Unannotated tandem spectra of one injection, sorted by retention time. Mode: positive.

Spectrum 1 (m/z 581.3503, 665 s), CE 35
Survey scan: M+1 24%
mass:
581.350, 129.102, 115.086, 409.056, 89.059, 166.037, 233.086
Int.:
1000, 104, 92, 89, 85, 84, 84

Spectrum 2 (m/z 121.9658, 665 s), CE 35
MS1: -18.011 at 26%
mass:
94.065, 80.049, 93.057, 74.919
Int.:
1000, 718, 686, 478

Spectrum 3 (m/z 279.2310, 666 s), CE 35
mass:
219.056, 149.022, 201.046, 173.051, 119.012, 57.070, 167.085, 60.982, 233.733, 140.987
Int.:
1000, 385, 159, 103, 50, 49, 47, 42, 41, 38

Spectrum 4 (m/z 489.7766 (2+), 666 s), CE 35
mass:
173.458, 489.777, 824.467, 256.143, 825.465, 325.873, 607.637, 748.090, 363.773, 361.447
Int.:
1000, 483, 376, 353, 345, 341, 321, 314, 288, 287

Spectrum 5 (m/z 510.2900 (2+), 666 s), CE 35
mass:
173.456, 173.465, 704.787, 129.101, 175.015, 406.480, 223.132, 211.168, 161.458, 108.754
Int.:
1000, 388, 348, 327, 307, 283, 276, 267, 241, 224

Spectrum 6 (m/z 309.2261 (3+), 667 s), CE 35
mass:
173.457, 257.875, 634.981, 383.405, 742.963, 591.350, 332.174, 279.648, 281.029, 219.900
Int.:
1000, 659, 375, 339, 334, 333, 310, 302, 283, 278

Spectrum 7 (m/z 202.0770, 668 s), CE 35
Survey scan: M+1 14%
mass:
202.077, 173.459, 173.467, 145.600, 68.345, 56.603, 110.841, 112.466
Int.:
1000, 147, 36, 33, 33, 31, 29, 28

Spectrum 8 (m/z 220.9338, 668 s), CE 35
mass:
173.464, 90.976, 173.455, 60.596, 172.114, 60.594, 65.241, 137.792, 88.865, 99.687
Int.:
1000, 860, 554, 290, 282, 265, 257, 252, 250, 249

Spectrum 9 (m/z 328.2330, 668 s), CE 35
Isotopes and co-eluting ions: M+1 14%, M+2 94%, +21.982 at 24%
mass:
98.984, 114.102, 72.080, 129.065, 197.103, 91.077, 215.099
Int.:
1000, 981, 951, 486, 443, 385, 327

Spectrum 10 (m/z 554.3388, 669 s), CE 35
mass:
554.339, 242.149, 537.314, 285.202, 169.108, 476.766, 194.155, 214.129, 256.268, 287.283
Int.:
1000, 96, 84, 75, 65, 62, 62, 56, 55, 55

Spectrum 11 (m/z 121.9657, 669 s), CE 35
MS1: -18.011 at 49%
mass:
93.057, 53.907
Int.:
1000, 770

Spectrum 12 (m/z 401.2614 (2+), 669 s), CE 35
mass:
401.261, 173.463, 661.340, 214.850, 615.134, 431.248, 266.599, 261.598, 200.949, 214.129
Int.:
1000, 230, 164, 146, 144, 141, 139, 136, 133, 132

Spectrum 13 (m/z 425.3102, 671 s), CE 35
mass:
70.065, 422.202, 365.104, 138.177, 241.074, 284.138, 122.942, 174.919
Int.:
1000, 913, 882, 747, 722, 714, 713, 684

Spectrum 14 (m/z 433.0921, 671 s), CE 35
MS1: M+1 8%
mass:
365.105, 365.130, 203.052, 387.087, 100.980, 215.896, 415.148, 119.039
Int.:
1000, 82, 77, 71, 47, 46, 44, 40

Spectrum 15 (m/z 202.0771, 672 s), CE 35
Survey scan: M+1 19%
mass:
202.077, 62.977, 53.992, 104.053, 103.015
Int.:
1000, 43, 34, 31, 31

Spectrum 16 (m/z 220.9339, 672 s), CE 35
mass:
173.455, 173.465, 90.976, 58.065, 56.624, 58.372, 93.727, 115.754, 63.920, 103.635
Int.:
1000, 959, 788, 297, 269, 268, 262, 260, 259, 253

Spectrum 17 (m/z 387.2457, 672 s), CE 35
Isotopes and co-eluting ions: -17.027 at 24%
mass:
387.246, 70.065, 115.086, 101.070, 349.252, 84.999, 221.849, 112.087
Int.:
1000, 332, 271, 195, 193, 161, 149, 146

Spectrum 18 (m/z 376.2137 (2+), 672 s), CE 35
mass:
173.457, 510.314, 439.277, 459.573, 304.186, 119.702, 382.253, 644.927, 695.586, 430.935
Int.:
1000, 873, 776, 488, 458, 434, 420, 408, 379, 356

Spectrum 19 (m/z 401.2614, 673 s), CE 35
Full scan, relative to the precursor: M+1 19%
mass:
401.261, 115.086, 89.059, 112.087, 70.065, 201.770, 140.931, 66.043, 73.043
Int.:
1000, 209, 168, 150, 111, 109, 107, 104, 102

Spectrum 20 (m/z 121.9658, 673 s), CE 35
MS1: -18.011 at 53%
mass:
93.057, 99.939, 65.909
Int.:
1000, 578, 554

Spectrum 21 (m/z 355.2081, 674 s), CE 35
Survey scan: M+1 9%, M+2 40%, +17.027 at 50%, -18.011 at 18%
mass:
72.080, 70.065, 306.205, 119.932, 264.902, 63.037
Int.:
1000, 929, 346, 323, 311, 268

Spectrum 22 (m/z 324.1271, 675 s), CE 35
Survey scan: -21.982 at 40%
mass:
324.127, 271.896, 70.024
Int.:
1000, 119, 110

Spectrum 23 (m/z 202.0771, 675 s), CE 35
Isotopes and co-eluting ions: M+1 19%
mass:
202.077, 173.460, 77.013, 62.098, 75.549, 121.798, 158.519, 101.220, 145.209, 89.612
Int.:
1000, 245, 37, 35, 32, 32, 32, 31, 31, 31

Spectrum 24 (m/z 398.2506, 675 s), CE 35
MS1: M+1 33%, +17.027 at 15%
mass:
398.250, 112.086, 70.065, 129.102, 253.129, 181.992, 348.149, 109.051, 73.959
Int.:
1000, 261, 251, 143, 138, 121, 120, 118, 112

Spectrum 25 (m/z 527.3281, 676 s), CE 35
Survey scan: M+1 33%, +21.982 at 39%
mass:
527.328, 129.102, 89.059, 354.213, 133.085, 186.123, 226.118, 155.081, 203.071, 357.848
Int.:
1000, 217, 190, 174, 169, 164, 144, 117, 89, 83

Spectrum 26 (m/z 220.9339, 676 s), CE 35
mass:
90.976, 117.069, 58.065, 91.054, 184.078, 194.242, 117.941, 118.041, 102.933, 58.919
Int.:
1000, 788, 470, 375, 340, 336, 330, 324, 302, 288

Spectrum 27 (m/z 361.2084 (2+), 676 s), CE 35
mass:
147.364, 173.462, 147.354, 553.325, 141.102, 147.373, 147.382, 624.363, 147.335, 276.027
Int.:
1000, 851, 805, 658, 626, 582, 563, 551, 524, 513

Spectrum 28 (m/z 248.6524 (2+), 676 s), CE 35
mass:
70.065, 173.465, 173.455, 399.246, 328.208, 141.102, 107.831, 180.227, 109.204, 159.502
Int.:
1000, 327, 318, 292, 123, 116, 71, 71, 71, 70

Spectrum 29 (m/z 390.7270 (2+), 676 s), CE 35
mass:
173.460, 482.283, 320.392, 514.419, 539.643, 185.620, 776.381, 248.954, 159.526, 158.520
Int.:
1000, 288, 141, 141, 136, 130, 130, 125, 120, 111

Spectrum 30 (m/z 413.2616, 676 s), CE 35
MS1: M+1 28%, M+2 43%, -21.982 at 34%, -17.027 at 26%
mass:
413.261, 70.065, 223.966, 403.145, 84.944, 258.120, 239.151, 272.172
Int.:
1000, 575, 368, 353, 323, 319, 295, 290

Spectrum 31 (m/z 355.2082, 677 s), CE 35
mass:
70.065, 144.104, 72.081, 125.890, 349.297, 137.919, 190.128, 86.906, 117.868
Int.:
1000, 695, 680, 643, 641, 624, 582, 566, 539

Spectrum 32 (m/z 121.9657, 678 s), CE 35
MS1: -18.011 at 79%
mass:
94.065, 109.093, 114.143
Int.:
1000, 848, 786

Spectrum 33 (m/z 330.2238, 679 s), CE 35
mass:
330.224, 98.984, 70.065, 116.156, 313.197, 286.341, 240.194, 232.744, 66.076
Int.:
1000, 611, 244, 226, 213, 200, 182, 175, 162

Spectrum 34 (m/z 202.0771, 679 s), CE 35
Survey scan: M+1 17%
mass:
202.077, 173.463, 147.359, 147.351, 147.370, 173.456, 147.378, 147.342, 149.796, 147.395
Int.:
1000, 64, 58, 53, 49, 45, 43, 41, 31, 30

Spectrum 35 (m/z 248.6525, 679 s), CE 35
mass:
70.065, 213.185, 216.056, 74.035
Int.:
1000, 137, 131, 124

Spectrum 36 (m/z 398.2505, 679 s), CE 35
mass:
398.250, 70.065, 332.670, 230.215, 69.073, 73.995, 79.929
Int.:
1000, 733, 356, 299, 288, 280, 262

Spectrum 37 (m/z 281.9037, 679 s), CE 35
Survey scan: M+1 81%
mass:
173.458, 97.095, 224.380, 183.815, 173.466, 72.799, 65.683, 89.368, 168.548, 126.807
Int.:
1000, 416, 402, 388, 369, 369, 368, 362, 358, 354

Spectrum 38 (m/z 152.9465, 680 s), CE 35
mass:
75.708, 108.044, 86.000, 94.651, 66.509, 79.648, 64.622, 63.215, 58.239, 85.184
Int.:
1000, 994, 971, 969, 924, 900, 879, 872, 852, 851

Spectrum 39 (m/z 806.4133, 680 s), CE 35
mass:
361.186, 695.265, 653.177, 510.222, 171.878, 103.879, 98.851, 113.106, 101.941
Int.:
1000, 948, 854, 843, 734, 522, 484, 479, 447

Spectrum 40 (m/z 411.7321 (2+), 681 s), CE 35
mass:
173.458, 147.374, 147.355, 147.365, 147.347, 634.441, 597.369, 561.961, 405.996, 762.102
Int.:
1000, 798, 796, 781, 551, 548, 544, 525, 513, 501

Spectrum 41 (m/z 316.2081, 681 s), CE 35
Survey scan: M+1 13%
mass:
316.208, 70.065, 101.071, 129.065, 171.123, 257.159, 285.167, 128.118, 219.940, 131.081
Int.:
1000, 389, 333, 209, 177, 170, 161, 134, 124, 121

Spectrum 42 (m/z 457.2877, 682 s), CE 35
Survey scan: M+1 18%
mass:
457.288, 197.103, 131.081, 169.108, 440.261, 155.080, 70.065, 171.911, 286.008, 435.695
Int.:
1000, 155, 141, 131, 108, 81, 65, 55, 55, 55

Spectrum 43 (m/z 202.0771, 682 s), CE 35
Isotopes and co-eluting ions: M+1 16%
mass:
202.077, 102.091, 56.085, 183.030, 52.044, 183.185, 152.986
Int.:
1000, 33, 32, 32, 30, 30, 29

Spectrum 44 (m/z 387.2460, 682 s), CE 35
mass:
387.246, 301.102, 171.123, 281.029, 263.102, 268.961, 296.082, 70.065
Int.:
1000, 136, 134, 131, 127, 126, 107, 106

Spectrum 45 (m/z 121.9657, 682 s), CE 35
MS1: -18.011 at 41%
mass:
94.065, 93.057, 80.049, 54.079, 81.052, 120.056
Int.:
1000, 994, 739, 670, 649, 607

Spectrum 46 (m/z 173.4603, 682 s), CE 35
mass:
163.133, 101.883, 51.962, 63.091
Int.:
1000, 799, 784, 745

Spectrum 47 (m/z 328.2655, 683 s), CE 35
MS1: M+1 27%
mass:
98.984, 93.036, 117.073, 75.026, 133.085, 276.860, 316.899, 105.967, 322.104
Int.:
1000, 556, 415, 297, 195, 187, 185, 183, 183

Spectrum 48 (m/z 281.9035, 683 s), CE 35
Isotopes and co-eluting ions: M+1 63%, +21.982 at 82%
mass:
90.976, 173.982, 64.037, 257.176
Int.:
1000, 766, 694, 658

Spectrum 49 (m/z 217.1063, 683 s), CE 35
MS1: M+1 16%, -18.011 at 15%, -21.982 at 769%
mass:
217.104, 80.947, 155.070, 55.054, 111.044, 206.096, 64.960, 66.911, 121.117, 54.045
Int.:
1000, 901, 675, 560, 491, 442, 431, 400, 400, 383

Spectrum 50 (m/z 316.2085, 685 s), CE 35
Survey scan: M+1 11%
mass:
316.208, 70.065, 129.065, 101.070, 287.883, 148.906, 189.866, 132.839, 76.937, 229.908
Int.:
1000, 304, 287, 208, 179, 173, 161, 161, 148, 145

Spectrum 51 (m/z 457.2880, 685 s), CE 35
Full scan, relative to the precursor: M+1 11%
mass:
457.287, 190.813, 187.820, 265.045, 277.253, 87.869, 169.108
Int.:
1000, 266, 245, 235, 235, 231, 224

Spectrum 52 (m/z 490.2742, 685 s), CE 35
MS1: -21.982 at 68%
mass:
490.274, 127.933, 77.887, 360.349, 76.899, 461.214, 235.041, 163.202, 394.900, 267.330
Int.:
1000, 134, 123, 120, 118, 112, 109, 106, 105, 102

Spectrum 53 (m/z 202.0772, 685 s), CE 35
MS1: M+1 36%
mass:
202.077, 173.463, 79.730, 74.351, 128.665, 100.459, 91.204, 134.410, 86.525, 110.594
Int.:
1000, 136, 39, 38, 36, 34, 33, 32, 32, 32

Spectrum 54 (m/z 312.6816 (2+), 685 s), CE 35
mass:
173.463, 527.303, 619.203, 237.134, 191.628, 553.798, 129.271, 114.669, 298.279, 504.943
Int.:
1000, 495, 347, 322, 288, 287, 286, 275, 271, 268

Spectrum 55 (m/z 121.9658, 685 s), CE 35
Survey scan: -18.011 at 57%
mass:
93.057, 94.065, 80.049, 90.074, 90.887
Int.:
1000, 639, 501, 490, 487

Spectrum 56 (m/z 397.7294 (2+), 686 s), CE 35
mass:
173.457, 129.102, 173.466, 397.728, 436.512, 224.246, 332.535, 223.449, 361.424, 292.564
Int.:
1000, 450, 394, 260, 197, 187, 187, 186, 185, 182

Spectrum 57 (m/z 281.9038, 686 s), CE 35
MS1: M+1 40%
mass:
90.976, 63.012, 66.055, 176.206, 107.127
Int.:
1000, 597, 444, 443, 411

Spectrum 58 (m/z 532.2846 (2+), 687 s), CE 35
mass:
173.463, 532.286, 837.095, 173.454, 238.732, 458.128, 278.290, 622.624, 290.350, 879.473
Int.:
1000, 588, 234, 175, 174, 156, 155, 147, 146, 145

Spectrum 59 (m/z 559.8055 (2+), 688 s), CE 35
mass:
173.456, 173.466, 1097.903, 1019.418, 917.485, 329.621, 163.525, 115.086, 172.991, 158.146
Int.:
1000, 696, 241, 192, 173, 171, 168, 154, 153, 148

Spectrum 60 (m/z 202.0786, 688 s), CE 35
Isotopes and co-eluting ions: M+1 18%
mass:
202.077, 98.898, 139.013, 83.896
Int.:
1000, 31, 31, 30

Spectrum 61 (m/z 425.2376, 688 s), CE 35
mass:
70.065, 90.976, 220.934, 395.839, 402.198, 326.860, 186.188, 275.311, 93.938, 66.913
Int.:
1000, 700, 534, 376, 354, 350, 339, 330, 327, 326

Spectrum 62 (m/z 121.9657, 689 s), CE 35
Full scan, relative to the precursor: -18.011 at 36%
mass:
81.345, 81.752, 53.411, 70.985, 54.799, 50.188, 94.771, 78.847, 83.360, 81.813
Int.:
1000, 970, 961, 945, 933, 871, 867, 864, 861, 827

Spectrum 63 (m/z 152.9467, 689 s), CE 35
mass:
52.084, 88.416, 108.044, 50.250, 54.973, 109.121
Int.:
1000, 948, 925, 903, 900, 820

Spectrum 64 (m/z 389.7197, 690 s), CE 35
mass:
70.065, 127.086, 253.720, 120.933, 217.883
Int.:
1000, 459, 293, 267, 255

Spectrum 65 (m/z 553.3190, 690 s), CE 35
mass:
553.318, 102.122, 454.664, 89.059, 328.034, 215.052, 424.874
Int.:
1000, 185, 173, 173, 163, 157, 148

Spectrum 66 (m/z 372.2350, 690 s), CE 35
mass:
372.235, 294.743, 70.065, 167.829, 188.099, 309.341, 185.980, 183.782, 125.077
Int.:
1000, 903, 832, 790, 785, 741, 718, 709, 708

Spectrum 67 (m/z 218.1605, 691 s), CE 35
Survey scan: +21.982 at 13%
mass:
60.044, 218.160, 128.124, 118.109
Int.:
1000, 811, 360, 317

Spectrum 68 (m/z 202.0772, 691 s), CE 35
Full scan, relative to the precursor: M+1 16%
mass:
202.077, 56.909, 54.902, 180.007, 70.930
Int.:
1000, 34, 31, 30, 29

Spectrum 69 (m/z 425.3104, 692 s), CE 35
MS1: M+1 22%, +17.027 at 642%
mass:
90.976, 160.009, 385.377, 168.062, 141.831
Int.:
1000, 647, 638, 542, 510

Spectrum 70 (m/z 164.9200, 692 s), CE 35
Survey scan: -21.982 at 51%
mass:
70.065, 62.981, 164.920, 122.075, 57.043
Int.:
1000, 608, 608, 416, 406

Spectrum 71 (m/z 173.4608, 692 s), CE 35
mass:
64.001, 163.977, 78.878, 112.983, 91.018, 63.006, 77.985
Int.:
1000, 925, 795, 787, 773, 768, 714

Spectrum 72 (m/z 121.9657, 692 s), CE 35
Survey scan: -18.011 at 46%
mass:
93.057, 94.065, 80.049, 93.933, 105.069, 106.027, 51.964
Int.:
1000, 823, 665, 528, 489, 465, 427

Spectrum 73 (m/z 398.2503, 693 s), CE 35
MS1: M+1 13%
mass:
398.250, 70.065, 185.127, 169.108, 157.108
Int.:
1000, 516, 357, 334, 169

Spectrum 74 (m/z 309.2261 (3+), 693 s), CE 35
mass:
173.462, 683.939, 588.304, 228.705, 265.696, 175.396, 139.334, 112.274, 133.034, 132.767
Int.:
1000, 291, 290, 272, 259, 246, 231, 230, 222, 213

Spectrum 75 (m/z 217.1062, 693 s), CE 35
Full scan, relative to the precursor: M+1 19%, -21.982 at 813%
mass:
217.105, 80.948, 111.044, 155.071, 54.027, 86.944, 178.007, 69.941
Int.:
1000, 662, 427, 340, 324, 310, 294, 256

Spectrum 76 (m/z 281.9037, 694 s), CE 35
mass:
90.976, 61.887, 77.103, 76.005
Int.:
1000, 417, 410, 365

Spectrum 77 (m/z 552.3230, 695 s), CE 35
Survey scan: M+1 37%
mass:
552.323, 169.107, 89.059, 133.085, 474.240, 339.200, 87.044, 294.682, 408.990, 319.268
Int.:
1000, 136, 125, 110, 70, 69, 68, 63, 58, 57

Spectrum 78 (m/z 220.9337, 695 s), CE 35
mass:
90.976, 173.461, 56.758, 55.163, 76.166, 68.004, 199.812, 58.361, 134.751, 156.541
Int.:
1000, 892, 229, 225, 225, 202, 197, 194, 193, 189

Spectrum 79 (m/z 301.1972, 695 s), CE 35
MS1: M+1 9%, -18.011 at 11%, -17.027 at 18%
mass:
301.197, 145.096, 70.065, 86.060, 134.146, 225.100, 187.797, 123.049, 184.948, 75.919
Int.:
1000, 620, 552, 432, 255, 245, 239, 228, 219, 213

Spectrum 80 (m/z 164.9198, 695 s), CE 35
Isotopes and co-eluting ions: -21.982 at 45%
mass:
147.360, 147.352, 70.065, 147.369, 147.344, 147.378, 86.310, 58.258, 88.486, 158.241
Int.:
1000, 740, 581, 566, 542, 423, 364, 354, 348, 339

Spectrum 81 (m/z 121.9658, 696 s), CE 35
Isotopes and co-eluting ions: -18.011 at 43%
mass:
94.065, 117.057, 53.986, 68.018
Int.:
1000, 828, 816, 756

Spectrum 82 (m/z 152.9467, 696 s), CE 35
mass:
137.806, 78.764, 98.169, 85.295, 57.711, 96.240, 67.721, 129.103
Int.:
1000, 972, 943, 940, 921, 910, 836, 836

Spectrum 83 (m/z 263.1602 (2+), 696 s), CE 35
mass:
147.354, 173.462, 147.363, 147.346, 147.373, 75.102, 167.724, 147.382, 164.920, 456.700
Int.:
1000, 903, 671, 619, 503, 483, 467, 463, 451, 442

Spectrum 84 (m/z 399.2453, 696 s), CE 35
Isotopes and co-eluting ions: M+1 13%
mass:
399.246, 70.065, 311.182, 134.092, 237.134
Int.:
1000, 439, 122, 103, 100

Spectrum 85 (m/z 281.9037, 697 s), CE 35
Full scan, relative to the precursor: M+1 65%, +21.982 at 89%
mass:
173.461, 90.976, 73.028, 79.763, 99.001, 146.256, 61.334, 135.729, 91.671, 131.564
Int.:
1000, 221, 199, 190, 177, 176, 175, 173, 171, 169

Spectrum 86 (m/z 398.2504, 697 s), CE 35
mass:
398.251, 70.065, 221.239, 71.085, 116.020, 339.037, 340.991, 75.912, 209.256
Int.:
1000, 514, 425, 419, 394, 385, 360, 351, 340

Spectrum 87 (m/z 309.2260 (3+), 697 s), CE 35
mass:
173.458, 147.355, 147.365, 147.346, 147.374, 287.321, 147.338, 164.753, 398.117, 223.368
Int.:
1000, 990, 845, 832, 591, 583, 536, 508, 492, 473

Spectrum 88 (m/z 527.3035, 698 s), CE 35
mass:
527.303, 133.085, 89.059, 403.445, 473.841, 175.995, 328.755, 358.848, 103.862
Int.:
1000, 220, 189, 99, 97, 96, 95, 93, 87

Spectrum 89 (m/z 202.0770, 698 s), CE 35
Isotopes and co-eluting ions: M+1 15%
mass:
202.077, 62.060, 73.026, 196.218, 96.046, 89.919, 74.970, 59.040, 138.979, 102.091
Int.:
1000, 33, 31, 31, 29, 29, 29, 29, 28, 28

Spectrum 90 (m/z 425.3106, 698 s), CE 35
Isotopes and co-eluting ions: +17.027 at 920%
mass:
318.042, 393.186, 331.114, 406.108, 209.164, 91.991
Int.:
1000, 896, 871, 849, 841, 751

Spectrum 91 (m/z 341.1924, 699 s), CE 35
mass:
70.065, 83.069, 319.285, 222.204, 76.916, 127.861
Int.:
1000, 250, 242, 230, 227, 224

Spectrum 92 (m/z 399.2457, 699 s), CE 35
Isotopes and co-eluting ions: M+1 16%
mass:
399.246, 70.065, 254.160, 112.086, 296.294, 87.076, 242.734, 297.338, 212.982, 258.000
Int.:
1000, 215, 105, 92, 91, 79, 72, 71, 71, 71

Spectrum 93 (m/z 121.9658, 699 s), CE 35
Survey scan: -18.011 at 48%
mass:
93.057, 94.065, 80.049
Int.:
1000, 717, 655

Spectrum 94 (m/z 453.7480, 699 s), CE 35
mass:
173.463, 147.365, 70.065, 147.355, 147.374, 147.346, 412.750, 335.475, 173.455, 89.403
Int.:
1000, 966, 937, 897, 706, 647, 570, 554, 546, 540

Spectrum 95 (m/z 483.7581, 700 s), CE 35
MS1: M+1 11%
mass:
70.065, 145.060, 455.356, 133.085, 226.199, 326.671, 253.258, 85.050, 107.882
Int.:
1000, 584, 452, 443, 438, 427, 418, 380, 356

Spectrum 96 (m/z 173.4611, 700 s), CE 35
mass:
173.465, 63.424, 168.929, 146.527, 103.514, 138.247, 67.774, 103.235, 98.651, 115.092
Int.:
1000, 489, 472, 454, 434, 432, 431, 417, 414, 413

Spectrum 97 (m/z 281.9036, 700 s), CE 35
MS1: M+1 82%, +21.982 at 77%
mass:
90.976, 87.043, 96.021, 122.839, 65.999
Int.:
1000, 951, 875, 856, 820

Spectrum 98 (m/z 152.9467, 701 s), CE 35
mass:
147.361, 147.352, 147.343, 147.371, 64.906, 78.912, 97.573, 119.632, 140.208, 59.485
Int.:
1000, 864, 719, 633, 527, 511, 485, 458, 442, 442

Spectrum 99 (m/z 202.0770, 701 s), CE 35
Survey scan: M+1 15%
mass:
202.077, 173.463, 162.923, 69.688, 63.999, 74.403, 79.783, 112.674
Int.:
1000, 126, 42, 40, 38, 37, 34, 34

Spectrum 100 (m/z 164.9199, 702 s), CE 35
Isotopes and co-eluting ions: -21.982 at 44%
mass:
62.981, 164.920, 109.018, 144.013
Int.:
1000, 873, 764, 736

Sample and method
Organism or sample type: Homo sapiens
MS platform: Obitrap ID-X Tribrid
Method: HILIC, positive ESI, metabolomics
Decomposition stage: Skeletonised
Clinical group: deceased body donor
Material: tibial bone
Time: 834 days post-mortem
Title: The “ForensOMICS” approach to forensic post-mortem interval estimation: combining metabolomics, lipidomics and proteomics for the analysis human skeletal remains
